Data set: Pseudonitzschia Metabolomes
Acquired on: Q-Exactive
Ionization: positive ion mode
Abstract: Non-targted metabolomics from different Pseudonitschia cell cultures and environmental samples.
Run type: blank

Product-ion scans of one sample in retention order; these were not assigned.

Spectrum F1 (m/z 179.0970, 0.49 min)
152.0500 <100.00%>
134.0393 <58.40%>
124.0550 <18.85%>
155.9750 <10.94%>
124.0188 <6.31%>
97.0077 <6.27%>
106.0079 <3.55%>
151.0825 <2.93%>
141.9592 <2.59%>
132.9588 <2.40%>
125.0025 <2.06%>

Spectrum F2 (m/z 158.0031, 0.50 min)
125.0025 <100.00%>
106.9919 <46.26%>
97.0076 <41.72%>
78.9972 <10.36%>
158.0030 <2.11%>

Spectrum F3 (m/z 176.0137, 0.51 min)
125.0026 <100.00%>
106.9920 <41.21%>
97.0077 <25.83%>
158.0031 <23.38%>
176.0136 <15.60%>
78.9973 <4.59%>
148.0186 <3.46%>

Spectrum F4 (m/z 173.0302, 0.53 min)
150.0144 <100.00%>
122.0194 <64.11%>
132.0037 <18.66%>
99.0034 <11.46%>
149.9406 <5.35%>
97.0077 <2.51%>
90.9033 <2.14%>

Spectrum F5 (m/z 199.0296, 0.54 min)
125.0026 <100.00%>
158.0031 <46.36%>
106.9921 <42.77%>
176.0136 <29.32%>
97.0077 <18.57%>
188.9732 <10.27%>
78.9973 <3.79%>
175.9858 <3.42%>
196.9618 <3.31%>
174.9851 <2.15%>

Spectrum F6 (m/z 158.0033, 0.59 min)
125.0026 <100.00%>
106.9920 <43.43%>
97.0077 <42.14%>
78.9973 <9.30%>
158.0030 <2.01%>

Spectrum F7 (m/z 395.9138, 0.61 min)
377.9023 <100.00%>
354.8861 <44.56%>
395.9129 <29.54%>
372.9005 <8.85%>

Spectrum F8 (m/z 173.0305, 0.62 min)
150.0145 <100.00%>
122.0194 <63.38%>
132.0038 <19.62%>
99.0034 <10.64%>
149.9407 <5.22%>
97.0077 <2.44%>

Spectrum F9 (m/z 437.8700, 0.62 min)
414.8527 <100.00%>
437.8687 <32.18%>
432.8636 <24.02%>

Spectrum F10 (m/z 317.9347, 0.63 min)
294.9185 <100.00%>
312.9291 <26.27%>
317.9335 <10.38%>
276.9061 <5.73%>

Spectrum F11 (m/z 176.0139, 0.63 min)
125.0027 <100.00%>
106.9921 <40.92%>
97.0078 <26.88%>
158.0032 <24.55%>
176.0137 <16.28%>
78.9973 <4.83%>
148.0187 <4.04%>
166.0293 <2.11%>

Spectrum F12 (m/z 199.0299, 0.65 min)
125.0027 <100.00%>
158.0032 <44.80%>
106.9921 <43.38%>
176.0137 <28.83%>
97.0078 <17.85%>
184.9696 <9.86%>
168.9749 <5.83%>
78.9973 <4.07%>
188.9735 <3.60%>
174.9854 <3.57%>

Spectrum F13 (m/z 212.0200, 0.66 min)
189.0009 <100.00%>
174.9853 <40.53%>
212.0170 <14.95%>
198.0012 <12.26%>
170.9903 <9.89%>
158.9904 <8.80%>
188.9733 <5.12%>
194.0062 <3.09%>
206.9840 <2.96%>
156.9745 <2.31%>

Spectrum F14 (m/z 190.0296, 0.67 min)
125.0027 <100.00%>
106.9921 <41.75%>
158.0032 <35.99%>
139.0184 <27.27%>
176.0137 <23.36%>
97.0078 <21.23%>
111.0234 <19.13%>
121.0078 <13.27%>
149.0028 <5.29%>
167.0133 <4.64%>
78.9973 <4.18%>
148.0187 <2.13%>

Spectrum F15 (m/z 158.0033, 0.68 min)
125.0026 <100.00%>
106.9920 <50.68%>
97.0077 <41.67%>
78.9973 <11.91%>
158.0031 <2.06%>

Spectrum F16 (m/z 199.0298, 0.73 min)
125.0028 <100.00%>
158.0033 <47.88%>
106.9922 <42.29%>
176.0138 <29.96%>
97.0078 <17.35%>
184.9697 <10.60%>
188.9735 <7.16%>
168.9750 <6.17%>
174.9853 <3.99%>
78.9974 <3.48%>
196.9616 <2.19%>
175.9846 <2.10%>

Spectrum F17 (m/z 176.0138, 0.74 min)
125.0027 <100.00%>
106.9921 <39.23%>
97.0078 <25.20%>
158.0032 <25.10%>
176.0137 <15.78%>
78.9973 <4.65%>
148.0188 <4.03%>
130.0081 <2.00%>

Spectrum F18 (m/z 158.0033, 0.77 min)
125.0026 <100.00%>
106.9920 <46.88%>
97.0077 <42.31%>
78.9973 <11.18%>
158.0030 <2.05%>

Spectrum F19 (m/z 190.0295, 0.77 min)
125.0028 <100.00%>
106.9922 <41.46%>
158.0033 <35.35%>
139.0185 <30.40%>
176.0138 <22.72%>
111.0235 <20.36%>
97.0079 <19.70%>
121.0078 <13.81%>
149.0029 <6.20%>
167.0133 <5.20%>
78.9974 <4.39%>

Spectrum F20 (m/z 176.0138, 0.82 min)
125.0027 <100.00%>
106.9921 <40.14%>
97.0078 <24.98%>
158.0032 <24.17%>
176.0137 <15.36%>
78.9973 <4.85%>
148.0187 <3.69%>

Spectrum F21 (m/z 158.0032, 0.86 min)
125.0027 <100.00%>
106.9921 <51.12%>
97.0077 <40.16%>
78.9973 <12.10%>
158.0032 <2.23%>

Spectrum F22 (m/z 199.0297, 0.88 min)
125.0027 <100.00%>
158.0033 <46.83%>
106.9921 <39.92%>
176.0137 <31.47%>
97.0078 <18.23%>
188.9733 <8.30%>
175.9856 <4.19%>
78.9974 <4.03%>
196.9619 <2.98%>
174.9852 <2.72%>
184.9694 <2.11%>
186.9777 <2.04%>

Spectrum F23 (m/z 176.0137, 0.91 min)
125.0027 <100.00%>
106.9921 <39.79%>
158.0031 <25.07%>
97.0078 <25.02%>
176.0136 <16.05%>
78.9973 <4.83%>
148.0187 <3.73%>

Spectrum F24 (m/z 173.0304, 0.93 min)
150.0145 <100.00%>
122.0195 <61.08%>
132.0038 <20.69%>
99.0034 <10.42%>
149.9408 <3.95%>
128.9509 <2.29%>
97.0079 <2.19%>

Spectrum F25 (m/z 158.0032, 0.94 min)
125.0026 <100.00%>
106.9920 <49.49%>
97.0077 <41.70%>
78.9973 <11.52%>
158.0031 <2.18%>

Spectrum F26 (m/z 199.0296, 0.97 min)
125.0027 <100.00%>
158.0032 <45.24%>
106.9921 <41.33%>
176.0137 <29.79%>
97.0078 <17.64%>
188.9733 <5.74%>
78.9973 <3.81%>
175.9859 <3.15%>

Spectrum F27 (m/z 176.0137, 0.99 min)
125.0027 <100.00%>
106.9921 <40.82%>
97.0078 <26.15%>
158.0032 <24.17%>
176.0137 <15.37%>
78.9973 <5.19%>
148.0188 <3.67%>

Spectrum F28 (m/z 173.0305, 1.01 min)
150.0145 <100.00%>
122.0195 <61.28%>
132.0038 <19.34%>
99.0035 <10.42%>
149.9408 <3.27%>
97.0078 <2.50%>

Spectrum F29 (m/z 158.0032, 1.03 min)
125.0026 <100.00%>
106.9920 <51.81%>
97.0077 <41.77%>
78.9973 <12.99%>
158.0031 <2.17%>

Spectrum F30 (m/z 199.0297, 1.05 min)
125.0028 <100.00%>
158.0033 <46.68%>
106.9921 <41.43%>
176.0138 <30.52%>
97.0078 <17.76%>
188.9733 <5.59%>
78.9973 <3.78%>
175.9861 <3.12%>

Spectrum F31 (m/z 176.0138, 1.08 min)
125.0027 <100.00%>
106.9921 <41.36%>
97.0078 <25.34%>
158.0032 <24.69%>
176.0137 <15.64%>
78.9973 <5.03%>
148.0187 <3.92%>
130.0080 <2.05%>

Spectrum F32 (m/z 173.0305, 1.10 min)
150.0145 <100.00%>
122.0195 <62.74%>
132.0038 <20.20%>
99.0034 <10.78%>
149.9407 <3.38%>
97.0078 <2.35%>

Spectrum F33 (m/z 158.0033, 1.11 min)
125.0026 <100.00%>
106.9920 <52.93%>
97.0077 <41.11%>
78.9973 <12.63%>
158.0031 <2.11%>

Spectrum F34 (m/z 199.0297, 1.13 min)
125.0027 <100.00%>
158.0033 <47.31%>
106.9921 <41.55%>
176.0137 <29.54%>
97.0078 <17.21%>
188.9735 <5.36%>
78.9973 <3.74%>
175.9856 <3.51%>
196.9621 <2.05%>
148.0187 <2.00%>

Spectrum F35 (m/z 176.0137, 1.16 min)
125.0027 <100.00%>
106.9921 <40.53%>
97.0078 <25.10%>
158.0032 <24.10%>
176.0137 <15.47%>
78.9973 <5.37%>
148.0187 <3.89%>

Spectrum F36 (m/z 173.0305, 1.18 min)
150.0145 <100.00%>
122.0195 <61.52%>
132.0038 <18.65%>
99.0034 <9.81%>
149.9408 <3.43%>
97.0079 <2.43%>

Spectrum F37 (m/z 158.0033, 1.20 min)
125.0027 <100.00%>
106.9921 <50.59%>
97.0078 <41.80%>
78.9973 <13.50%>
158.0031 <2.16%>

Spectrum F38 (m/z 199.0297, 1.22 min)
125.0028 <100.00%>
158.0033 <48.83%>
106.9921 <43.55%>
176.0138 <30.37%>
97.0078 <18.07%>
188.9735 <6.12%>
78.9973 <3.67%>
175.9857 <3.58%>
174.9854 <2.12%>
196.9622 <2.05%>

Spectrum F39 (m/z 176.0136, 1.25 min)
125.0027 <100.00%>
106.9921 <40.43%>
158.0032 <25.32%>
97.0078 <25.07%>
176.0137 <16.13%>
78.9973 <4.97%>
148.0187 <3.95%>

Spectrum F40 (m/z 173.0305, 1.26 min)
150.0145 <100.00%>
122.0195 <61.77%>
132.0038 <20.01%>
99.0034 <10.55%>
149.9407 <3.39%>
97.0078 <2.42%>

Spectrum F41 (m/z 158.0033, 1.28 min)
125.0027 <100.00%>
106.9921 <49.05%>
97.0078 <41.09%>
78.9973 <12.10%>
158.0031 <2.09%>

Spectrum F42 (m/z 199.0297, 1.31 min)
125.0027 <100.00%>
158.0032 <47.19%>
106.9921 <43.02%>
176.0137 <31.71%>
97.0078 <18.09%>
188.9734 <6.45%>
175.9855 <3.65%>
78.9973 <3.62%>
174.9855 <2.33%>
196.9619 <2.19%>

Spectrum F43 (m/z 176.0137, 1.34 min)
125.0027 <100.00%>
106.9921 <40.94%>
97.0078 <25.49%>
158.0032 <24.99%>
176.0137 <15.41%>
78.9973 <5.15%>
148.0188 <3.85%>

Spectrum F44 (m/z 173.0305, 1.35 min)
150.0145 <100.00%>
122.0194 <61.91%>
132.0038 <18.46%>
99.0034 <10.38%>
149.9408 <3.26%>
97.0078 <2.56%>

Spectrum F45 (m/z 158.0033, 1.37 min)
125.0027 <100.00%>
106.9921 <50.44%>
97.0077 <40.72%>
78.9973 <12.04%>
158.0031 <2.22%>

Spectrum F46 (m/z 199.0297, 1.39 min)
125.0027 <100.00%>
158.0033 <47.27%>
106.9921 <41.92%>
176.0137 <29.71%>
97.0078 <17.93%>
188.9734 <6.37%>
78.9973 <3.84%>
175.9856 <3.82%>
174.9855 <2.23%>

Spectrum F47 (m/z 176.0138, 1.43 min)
125.0026 <100.00%>
106.9920 <40.43%>
158.0031 <24.90%>
97.0077 <24.55%>
176.0136 <15.61%>
78.9973 <4.37%>
148.0186 <3.70%>

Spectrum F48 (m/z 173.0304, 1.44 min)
150.0144 <100.00%>
122.0194 <62.60%>
132.0038 <19.82%>
99.0034 <10.50%>
149.9406 <3.27%>
97.0078 <2.49%>

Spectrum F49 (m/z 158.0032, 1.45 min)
125.0025 <100.00%>
106.9920 <49.85%>
97.0077 <42.72%>
78.9972 <12.36%>
158.0030 <2.18%>

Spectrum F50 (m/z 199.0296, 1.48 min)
125.0027 <100.00%>
158.0031 <47.51%>
106.9921 <41.75%>
176.0136 <31.57%>
97.0077 <18.07%>
188.9732 <6.43%>
175.9856 <4.17%>
78.9973 <3.65%>
174.9851 <2.10%>
196.9620 <2.07%>

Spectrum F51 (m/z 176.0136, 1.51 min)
125.0026 <100.00%>
106.9920 <41.48%>
97.0077 <25.32%>
158.0031 <25.20%>
176.0136 <15.86%>
78.9973 <4.73%>
148.0186 <3.85%>

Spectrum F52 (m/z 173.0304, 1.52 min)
150.0144 <100.00%>
122.0194 <61.47%>
132.0037 <19.63%>
99.0033 <10.25%>
149.9407 <3.20%>
97.0077 <2.38%>

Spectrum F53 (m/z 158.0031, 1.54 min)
125.0025 <100.00%>
106.9920 <50.24%>
97.0077 <42.04%>
78.9972 <12.18%>
158.0030 <2.47%>

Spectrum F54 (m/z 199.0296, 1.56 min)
125.0026 <100.00%>
158.0031 <48.19%>
106.9920 <42.60%>
176.0136 <30.91%>
97.0077 <18.81%>
188.9733 <5.81%>
175.9854 <3.84%>
78.9973 <3.75%>
174.9855 <2.16%>

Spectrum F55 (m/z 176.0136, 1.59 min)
125.0026 <100.00%>
106.9920 <40.19%>
97.0077 <25.34%>
158.0031 <24.82%>
176.0136 <15.56%>
78.9973 <4.93%>
148.0186 <3.79%>

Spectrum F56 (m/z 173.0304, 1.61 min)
150.0144 <100.00%>
122.0194 <62.11%>
132.0037 <19.18%>
99.0034 <11.72%>
149.9406 <3.00%>
97.0077 <2.34%>

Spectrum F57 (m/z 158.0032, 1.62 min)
125.0025 <100.00%>
106.9920 <49.54%>
97.0077 <41.70%>
78.9972 <12.83%>
158.0030 <2.17%>

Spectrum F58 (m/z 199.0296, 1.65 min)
125.0027 <100.00%>
158.0031 <47.09%>
106.9921 <43.26%>
176.0136 <31.88%>
97.0078 <18.01%>
188.9732 <5.39%>
175.9856 <3.97%>
78.9973 <3.94%>
174.9853 <2.13%>
196.9617 <2.01%>

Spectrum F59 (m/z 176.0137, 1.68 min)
125.0026 <100.00%>
106.9920 <40.21%>
158.0030 <24.84%>
97.0077 <24.67%>
176.0135 <15.53%>
78.9972 <4.44%>
148.0186 <3.77%>
130.0079 <2.05%>

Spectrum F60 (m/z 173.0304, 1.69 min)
150.0144 <100.00%>
122.0194 <62.11%>
132.0037 <19.04%>
99.0034 <10.47%>
149.9407 <3.21%>
97.0078 <2.30%>

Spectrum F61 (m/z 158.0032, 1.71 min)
125.0026 <100.00%>
106.9920 <49.58%>
97.0077 <41.16%>
78.9973 <12.10%>
158.0030 <2.19%>

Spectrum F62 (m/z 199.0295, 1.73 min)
125.0027 <100.00%>
158.0031 <46.78%>
106.9921 <41.53%>
176.0136 <30.69%>
97.0077 <17.68%>
188.9733 <5.56%>
175.9855 <3.77%>
78.9972 <3.69%>
196.9618 <2.04%>

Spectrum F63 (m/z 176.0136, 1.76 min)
125.0026 <100.00%>
106.9920 <40.82%>
158.0031 <24.89%>
97.0077 <24.82%>
176.0136 <15.72%>
78.9972 <4.74%>
148.0186 <3.56%>

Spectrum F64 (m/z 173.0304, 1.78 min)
150.0144 <100.00%>
122.0194 <62.50%>
132.0037 <19.45%>
99.0034 <10.52%>
149.9406 <2.79%>
97.0077 <2.64%>

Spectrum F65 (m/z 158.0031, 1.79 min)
125.0026 <100.00%>
106.9920 <49.44%>
97.0077 <40.87%>
78.9972 <11.79%>
158.0030 <2.11%>

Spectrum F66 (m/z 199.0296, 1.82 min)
125.0027 <100.00%>
158.0032 <46.83%>
106.9921 <40.09%>
176.0137 <30.59%>
97.0078 <17.36%>
188.9732 <4.97%>
78.9973 <3.81%>
175.9859 <3.41%>

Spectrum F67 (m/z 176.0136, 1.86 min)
125.0026 <100.00%>
106.9920 <39.53%>
97.0077 <25.12%>
158.0031 <24.38%>
176.0136 <15.64%>
78.9973 <4.30%>
148.0186 <3.82%>

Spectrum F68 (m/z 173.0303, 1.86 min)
150.0143 <100.00%>
122.0193 <62.21%>
132.0037 <19.86%>
99.0033 <10.11%>
149.9406 <2.70%>
97.0077 <2.60%>

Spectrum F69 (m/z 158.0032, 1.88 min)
125.0025 <100.00%>
106.9920 <49.17%>
97.0077 <41.87%>
78.9972 <11.87%>
158.0030 <2.21%>

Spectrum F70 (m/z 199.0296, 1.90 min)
125.0027 <100.00%>
158.0032 <49.07%>
106.9921 <41.60%>
176.0137 <31.37%>
97.0078 <17.80%>
188.9733 <4.62%>
78.9973 <3.40%>
175.9866 <2.65%>

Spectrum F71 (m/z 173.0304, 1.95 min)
150.0144 <100.00%>
122.0194 <63.04%>
132.0037 <18.96%>
99.0034 <10.27%>
149.9406 <2.65%>
97.0077 <2.24%>

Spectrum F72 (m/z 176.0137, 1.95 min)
125.0026 <100.00%>
106.9920 <40.28%>
97.0077 <25.17%>
158.0031 <24.18%>
176.0136 <16.11%>
78.9972 <4.83%>
148.0186 <3.68%>
130.0079 <2.06%>

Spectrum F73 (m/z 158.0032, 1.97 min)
125.0026 <100.00%>
106.9920 <49.76%>
97.0077 <41.67%>
78.9973 <12.15%>
158.0030 <2.24%>

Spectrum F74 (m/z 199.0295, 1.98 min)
125.0026 <100.00%>
158.0031 <45.83%>
106.9920 <41.80%>
176.0136 <30.20%>
97.0077 <17.69%>
188.9732 <3.86%>
78.9972 <3.67%>
175.9847 <2.04%>

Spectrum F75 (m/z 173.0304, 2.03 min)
150.0144 <100.00%>
122.0194 <61.23%>
132.0037 <19.56%>
99.0033 <10.80%>
149.9406 <2.42%>
97.0078 <2.41%>

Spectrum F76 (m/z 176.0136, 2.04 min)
125.0026 <100.00%>
106.9920 <40.38%>
97.0077 <24.94%>
158.0031 <24.23%>
176.0136 <16.05%>
78.9972 <4.67%>
148.0186 <4.13%>
130.0080 <2.16%>

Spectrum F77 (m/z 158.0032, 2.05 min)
125.0025 <100.00%>
106.9920 <49.24%>
97.0077 <41.58%>
78.9972 <11.47%>
158.0030 <2.19%>

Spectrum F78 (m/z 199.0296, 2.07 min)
125.0026 <100.00%>
158.0031 <48.71%>
106.9920 <41.19%>
176.0136 <31.01%>
97.0077 <17.44%>
78.9972 <3.62%>
188.9733 <3.17%>

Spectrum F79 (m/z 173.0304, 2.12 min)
150.0144 <100.00%>
122.0194 <62.50%>
132.0037 <19.98%>
99.0034 <11.26%>
97.0077 <2.21%>

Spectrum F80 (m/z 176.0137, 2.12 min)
125.0026 <100.00%>
106.9920 <39.28%>
97.0077 <24.82%>
158.0031 <24.44%>
176.0136 <15.70%>
78.9972 <4.61%>
148.0186 <4.23%>
166.0292 <2.07%>

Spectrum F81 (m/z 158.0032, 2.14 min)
125.0026 <100.00%>
106.9920 <46.83%>
97.0077 <41.77%>
78.9973 <11.72%>
158.0030 <2.22%>

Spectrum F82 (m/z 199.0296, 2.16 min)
125.0027 <100.00%>
158.0031 <47.12%>
106.9921 <43.31%>
176.0136 <30.27%>
97.0077 <17.92%>
78.9973 <3.64%>
188.9733 <2.71%>

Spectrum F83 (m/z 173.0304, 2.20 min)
150.0144 <100.00%>
122.0194 <63.13%>
132.0037 <19.62%>
99.0033 <10.74%>
97.0077 <2.49%>
149.9406 <2.12%>

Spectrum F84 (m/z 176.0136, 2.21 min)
125.0027 <100.00%>
106.9921 <40.41%>
97.0078 <25.00%>
158.0032 <23.95%>
176.0137 <15.94%>
78.9973 <4.83%>
148.0187 <4.19%>
130.0080 <2.17%>
166.0294 <2.09%>

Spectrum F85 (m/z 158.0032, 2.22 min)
125.0025 <100.00%>
106.9920 <48.58%>
97.0077 <42.72%>
78.9972 <12.26%>
158.0030 <2.11%>

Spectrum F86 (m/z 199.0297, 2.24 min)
125.0026 <100.00%>
158.0031 <45.85%>
106.9920 <42.19%>
176.0136 <28.86%>
97.0077 <18.14%>
78.9973 <4.13%>
188.9733 <2.62%>

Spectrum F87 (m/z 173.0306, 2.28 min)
150.0144 <100.00%>
122.0194 <62.74%>
132.0038 <19.92%>
99.0034 <10.71%>
97.0078 <2.32%>

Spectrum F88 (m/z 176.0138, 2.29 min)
125.0027 <100.00%>
106.9921 <40.58%>
97.0078 <25.24%>
158.0032 <24.08%>
176.0137 <16.04%>
78.9973 <4.43%>
148.0187 <4.43%>
166.0293 <2.24%>
130.0081 <2.23%>

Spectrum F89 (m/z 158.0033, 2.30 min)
125.0026 <100.00%>
106.9920 <48.17%>
97.0077 <43.09%>
78.9973 <11.07%>

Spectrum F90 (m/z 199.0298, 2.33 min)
125.0027 <100.00%>
158.0032 <48.56%>
106.9921 <40.97%>
176.0137 <30.66%>
97.0078 <18.26%>
78.9973 <3.58%>
188.9734 <2.39%>
148.0188 <2.17%>

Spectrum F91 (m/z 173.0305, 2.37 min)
150.0144 <100.00%>
122.0194 <62.74%>
132.0037 <20.54%>
99.0034 <10.79%>
97.0078 <2.40%>
